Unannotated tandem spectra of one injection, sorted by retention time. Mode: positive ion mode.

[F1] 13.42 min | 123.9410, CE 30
(79.046, 48); (83.060, 50); (96.044, 100)

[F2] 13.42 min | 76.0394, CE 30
(69.937, 25); (76.039, 100)

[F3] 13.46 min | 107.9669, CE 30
(72.713, 48); (80.050, 100)

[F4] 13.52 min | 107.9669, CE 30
(61.146, 97); (82.618, 97); (91.011, 100)

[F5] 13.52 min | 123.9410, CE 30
(96.044, 100)

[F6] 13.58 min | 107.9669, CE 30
(50.095, 91); (52.959, 83); (53.868, 100); (73.288, 92)

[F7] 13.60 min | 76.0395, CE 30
(76.039, 100)

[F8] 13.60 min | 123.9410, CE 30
(96.045, 100)

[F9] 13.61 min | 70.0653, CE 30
(69.680, 1); (70.029, 12); (70.065, 100)

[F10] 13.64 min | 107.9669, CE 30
(80.049, 100)

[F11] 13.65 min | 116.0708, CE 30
(70.065, 100); (116.071, 31)

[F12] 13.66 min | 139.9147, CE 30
(54.844, 90); (85.300, 100); (92.644, 94)

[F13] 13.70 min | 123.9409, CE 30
(74.069, 88); (80.050, 100); (83.060, 93); (96.044, 93); (117.130, 82)

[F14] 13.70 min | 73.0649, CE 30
(55.055, 100); (73.065, 22)

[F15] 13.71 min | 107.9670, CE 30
(80.049, 100)

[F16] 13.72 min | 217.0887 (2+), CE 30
(57.070, 7); (58.074, 5); (95.049, 22); (96.053, 23); (105.045, 13)
(106.048, 12); (142.996, 61); (143.999, 100); (160.023, 46); (161.026, 68)
(217.090, 14)

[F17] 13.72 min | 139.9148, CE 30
(54.508, 100); (94.359, 98)

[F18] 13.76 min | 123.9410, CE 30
(50.973, 45); (96.045, 100); (119.983, 50)

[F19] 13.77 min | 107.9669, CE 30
(52.122, 68); (53.039, 64); (80.050, 100); (100.648, 56)

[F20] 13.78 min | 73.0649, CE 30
(55.055, 100); (73.065, 18)

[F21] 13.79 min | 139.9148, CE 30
(53.779, 88); (57.602, 80); (58.559, 100); (76.632, 80); (79.037, 86)
(95.515, 90); (103.537, 83)

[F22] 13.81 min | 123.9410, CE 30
(65.964, 62); (74.007, 60); (80.050, 83); (96.044, 100)

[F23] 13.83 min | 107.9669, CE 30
(57.844, 87); (62.021, 94); (80.049, 100); (102.546, 88); (104.492, 93)

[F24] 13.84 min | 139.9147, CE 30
(67.034, 94); (79.048, 100); (91.895, 97)

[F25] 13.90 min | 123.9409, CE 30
(85.119, 67); (96.044, 100); (112.152, 74)

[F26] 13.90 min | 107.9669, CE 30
(54.064, 47); (74.905, 47); (80.049, 100)

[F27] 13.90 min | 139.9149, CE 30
(78.373, 88); (82.858, 100); (85.228, 93)

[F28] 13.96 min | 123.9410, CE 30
(89.114, 46); (96.045, 100)

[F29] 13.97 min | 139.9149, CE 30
(80.286, 100); (108.477, 93)

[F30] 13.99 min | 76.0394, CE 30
(76.039, 100)

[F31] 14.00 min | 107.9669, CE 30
(62.944, 58); (80.049, 100)

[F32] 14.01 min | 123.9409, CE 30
(80.049, 61); (96.045, 100)

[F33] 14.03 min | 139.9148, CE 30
(51.884, 100); (59.038, 84); (60.420, 82); (85.277, 85)

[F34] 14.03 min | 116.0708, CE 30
(70.065, 100); (116.071, 24)

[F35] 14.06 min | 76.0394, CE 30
(76.039, 100)

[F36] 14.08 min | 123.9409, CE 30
(52.016, 68); (80.049, 75); (96.044, 100)

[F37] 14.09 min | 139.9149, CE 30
(62.815, 87); (63.036, 86); (77.090, 98); (80.345, 82); (110.488, 84)
(116.972, 100)

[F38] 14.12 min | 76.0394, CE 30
(76.039, 100)

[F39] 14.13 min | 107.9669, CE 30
(80.050, 100); (86.912, 58)

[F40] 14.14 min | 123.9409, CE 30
(80.050, 100); (81.902, 69); (83.923, 61)

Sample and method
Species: Arabidopsis thaliana
Instrument: Thermo Q Exactive HF hybrid Orbitrap
Material: plant tissue
Method: HILIC amide, positive mode
Dataset: Arabidopsis Nit1 knockout metabolomics
Repository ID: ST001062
